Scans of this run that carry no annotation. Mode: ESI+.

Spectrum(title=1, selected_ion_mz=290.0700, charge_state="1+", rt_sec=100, ions=[(91.0543,100),(154.9662,3),(198.0084,12),(290.0710,49)])

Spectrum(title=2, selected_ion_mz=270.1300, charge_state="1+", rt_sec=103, ions=[(91.0544,100),(135.0209,3),(144.1022,4),(178.0632,22)])

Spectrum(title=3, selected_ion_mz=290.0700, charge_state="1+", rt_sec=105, ions=[(91.0543,100),(154.9660,2),(198.0084,11),(290.0708,50)])

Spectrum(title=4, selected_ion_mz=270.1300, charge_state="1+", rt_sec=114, ions=[(84.0808,4),(91.0541,5),(125.0153,100),(128.1068,12),(144.1020,23)])

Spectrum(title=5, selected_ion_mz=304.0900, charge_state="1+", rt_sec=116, ions=[(91.0543,100),(212.0242,21),(304.0863,76)])

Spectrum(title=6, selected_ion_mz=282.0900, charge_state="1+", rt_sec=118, ions=[(91.0543,4),(92.0498,3),(93.0526,2),(94.0820,2),(108.0444,21),(109.0479,16),(110.1065,2),(122.0710,3),(123.0742,3),(124.0871,34),(125.0909,29),(158.0068,26),(159.0109,23),(205.0451,2),(206.0392,65),(207.0430,59),(214.1164,11),(282.0900,100)])

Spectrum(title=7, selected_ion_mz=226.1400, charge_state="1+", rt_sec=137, ions=[(84.9600,7),(91.0543,100),(134.0731,25),(143.9970,4),(162.0078,9),(226.1361,80)])

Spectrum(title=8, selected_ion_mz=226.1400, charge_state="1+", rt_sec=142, ions=[(84.9599,5),(91.0312,3),(91.0543,100),(134.0732,30),(162.0078,4),(226.1360,94)])

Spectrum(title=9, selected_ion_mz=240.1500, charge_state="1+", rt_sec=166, ions=[(91.0543,92),(148.0888,33),(240.1515,100)])

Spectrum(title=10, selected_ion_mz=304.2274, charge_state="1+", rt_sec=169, ions=[(91.0543,49),(212.1645,41),(304.2267,100)])

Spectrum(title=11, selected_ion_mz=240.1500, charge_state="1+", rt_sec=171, ions=[(91.0543,88),(148.0888,31),(240.1515,100)])

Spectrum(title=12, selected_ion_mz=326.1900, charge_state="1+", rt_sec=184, ions=[(91.0544,73),(95.0857,2),(137.0962,3),(198.1491,6),(200.1647,12),(234.1258,22),(290.2118,6),(326.1883,100)])

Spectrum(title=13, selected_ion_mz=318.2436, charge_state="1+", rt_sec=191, ions=[(91.0544,33),(226.1804,36),(318.2429,100)])

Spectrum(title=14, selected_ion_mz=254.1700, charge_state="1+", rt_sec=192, ions=[(91.0543,78),(162.1046,30),(254.1671,100)])

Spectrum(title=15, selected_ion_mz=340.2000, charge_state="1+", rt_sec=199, ions=[(91.0544,73),(109.1013,2),(133.1013,2),(187.0890,1),(212.1647,9),(214.1804,6),(248.1415,25),(304.2274,9),(340.2044,100)])

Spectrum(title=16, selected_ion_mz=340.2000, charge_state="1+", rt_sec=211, ions=[(91.0543,60),(184.1692,1),(248.1416,26),(340.2043,100)])

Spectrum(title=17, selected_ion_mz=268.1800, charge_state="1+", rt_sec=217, ions=[(91.0544,66),(176.1203,26),(268.1828,100)])

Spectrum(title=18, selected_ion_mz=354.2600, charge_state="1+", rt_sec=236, ions=[(91.0544,74),(95.0855,2),(224.2031,4),(226.2172,13),(228.2336,4),(262.1955,15),(316.2663,7),(318.2800,19),(354.2583,100)])

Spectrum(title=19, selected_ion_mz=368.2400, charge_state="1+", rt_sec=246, ions=[(91.0544,47),(166.0899,1),(273.8651,1),(276.1723,22),(304.2632,2),(324.2368,1),(328.7898,2),(329.3896,1),(368.2358,100)])

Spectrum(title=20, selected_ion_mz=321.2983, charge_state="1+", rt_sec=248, ions=[(83.0857,1),(85.1014,1),(91.0544,32),(92.0577,15),(113.0962,2),(127.9996,1),(136.1122,1),(206.8678,1),(212.2372,3),(213.2413,5),(228.2326,7),(229.2361,14),(321.2983,100)])

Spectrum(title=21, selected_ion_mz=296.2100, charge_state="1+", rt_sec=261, ions=[(91.0543,60),(168.1744,1),(204.1515,30),(296.2137,100)])

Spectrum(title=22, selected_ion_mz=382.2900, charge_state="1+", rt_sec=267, ions=[(91.0543,53),(109.9470,2),(123.1166,1),(136.1124,2),(254.2479,16),(256.2624,2),(290.2242,12),(346.3115,39),(382.2882,100)])

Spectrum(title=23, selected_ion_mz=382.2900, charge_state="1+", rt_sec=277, ions=[(81.0702,1),(91.0543,67),(95.0857,1),(125.0152,9),(136.1128,1),(238.2531,5),(252.2320,4),(254.2480,15),(256.2635,12),(290.2255,12),(344.2954,7),(346.3108,26),(382.2881,100)])

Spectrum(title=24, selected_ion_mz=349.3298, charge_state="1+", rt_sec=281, ions=[(91.0543,28),(92.0576,11),(136.1122,1),(239.2569,1),(240.2679,2),(241.2721,3),(256.2633,6),(257.2669,15),(331.3201,1),(349.3296,100)])

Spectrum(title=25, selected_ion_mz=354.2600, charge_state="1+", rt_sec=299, ions=[(88.0758,2),(91.0544,73),(103.0754,3),(106.0420,11),(125.0155,5),(210.2220,14),(212.2372,4),(226.2170,7),(228.2330,7),(246.1991,4),(262.1935,27),(318.2784,6),(354.2570,100)])

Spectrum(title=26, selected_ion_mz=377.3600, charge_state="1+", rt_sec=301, ions=[(83.0860,1),(91.0544,32),(92.0577,13),(239.2563,1),(267.2882,1),(269.3026,1),(284.2957,5),(285.2974,16),(339.2460,1),(354.6672,1),(377.3617,100)])

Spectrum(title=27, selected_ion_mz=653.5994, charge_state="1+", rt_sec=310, ions=[(91.0543,17),(212.2373,13),(304.2995,100)])

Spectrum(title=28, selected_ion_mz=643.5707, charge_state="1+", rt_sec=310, ions=[(91.0543,14),(212.2373,12),(304.2995,100)])

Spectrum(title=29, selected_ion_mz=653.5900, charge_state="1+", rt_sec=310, ions=[(91.0543,17),(212.2373,11),(304.2995,100)])

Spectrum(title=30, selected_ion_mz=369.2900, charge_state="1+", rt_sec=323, ions=[(91.0543,51),(92.0576,24),(94.0234,3),(127.0124,2),(238.2530,2),(239.2567,4),(240.2693,3),(241.2723,7),(276.2267,7),(277.2298,17),(331.3183,4),(369.2930,100)])

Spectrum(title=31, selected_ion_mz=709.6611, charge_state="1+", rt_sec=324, ions=[(91.0543,18),(240.2687,15),(332.3311,100)])

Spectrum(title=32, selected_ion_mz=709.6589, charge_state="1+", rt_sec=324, ions=[(91.0543,19),(240.2686,15),(332.3311,100)])

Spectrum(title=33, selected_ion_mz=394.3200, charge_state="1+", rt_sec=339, ions=[(91.0543,61),(136.1123,3),(266.2841,35),(268.3003,2),(302.2612,6),(358.3473,100),(394.3239,97)])

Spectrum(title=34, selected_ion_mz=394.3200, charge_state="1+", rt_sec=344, ions=[(91.0543,52),(136.1124,2),(266.2845,25),(268.2994,4),(302.2615,6),(358.3473,62),(394.3239,100)])

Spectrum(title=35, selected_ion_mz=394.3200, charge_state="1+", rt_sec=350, ions=[(91.0544,66),(136.1125,2),(266.2843,27),(268.3002,5),(302.2610,9),(358.3476,54),(394.3240,100)])

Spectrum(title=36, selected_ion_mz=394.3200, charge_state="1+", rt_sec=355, ions=[(91.0543,63),(136.1122,1),(266.2843,22),(268.2995,7),(302.2605,14),(358.3472,43),(394.3239,100)])

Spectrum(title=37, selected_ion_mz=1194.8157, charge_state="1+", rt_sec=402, ions=[(83.0493,2),(107.0491,11),(149.0597,8),(163.1119,21),(203.1064,19),(204.1108,8),(205.1219,3),(219.1747,57),(259.1695,100),(260.1724,47),(261.1759,8),(415.1708,3),(563.2285,26),(619.2932,9),(675.3575,13),(729.2918,10),(731.4141,10),(842.0536,2)])

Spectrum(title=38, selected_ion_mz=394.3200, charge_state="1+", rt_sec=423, ions=[(91.0543,66),(92.0261,4),(125.0153,8),(266.2836,7),(268.2999,14),(302.2606,22),(358.3480,3),(394.3236,100)])

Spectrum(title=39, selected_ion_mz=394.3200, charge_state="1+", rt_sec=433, ions=[(91.0543,86),(92.0261,6),(125.0154,15),(266.2845,7),(268.2993,18),(302.2606,27),(394.3235,100)])

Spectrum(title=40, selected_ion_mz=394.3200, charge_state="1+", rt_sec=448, ions=[(90.9353,2),(91.0543,80),(92.0261,2),(122.0761,2),(125.0154,36),(266.2847,3),(268.3003,41),(302.2615,27),(313.2123,2),(358.3428,3),(394.3235,100)])

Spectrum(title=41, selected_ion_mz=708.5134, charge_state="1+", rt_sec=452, ions=[(134.9818,4),(327.0779,14),(383.1410,31),(439.2034,56),(495.2660,100),(551.3289,48),(596.4716,3),(607.3912,50),(663.4543,35)])

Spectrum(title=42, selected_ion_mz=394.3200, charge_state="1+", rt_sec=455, ions=[(91.0543,90),(125.0152,44),(242.7413,3),(266.2853,6),(268.2996,46),(286.8123,3),(302.2603,27),(394.3236,100)])

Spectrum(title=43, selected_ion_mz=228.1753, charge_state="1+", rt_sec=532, ions=[(82.9219,2),(163.9418,3),(212.7882,2),(228.1750,100)])

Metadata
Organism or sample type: Cucumis melo
MS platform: Q Exactive
Study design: Melon roots were inoculated with Pseudomonas and Bacillus strains, including Bacillus velezensis FZB42 and mutants lacking lipopeptide or biofilm genes. Roots were sampled after 5 days in three root sections (start, middle, end) and compared with uninoculated controls.
Material: root, start section
Time: 5 days
Project: bacterized roots
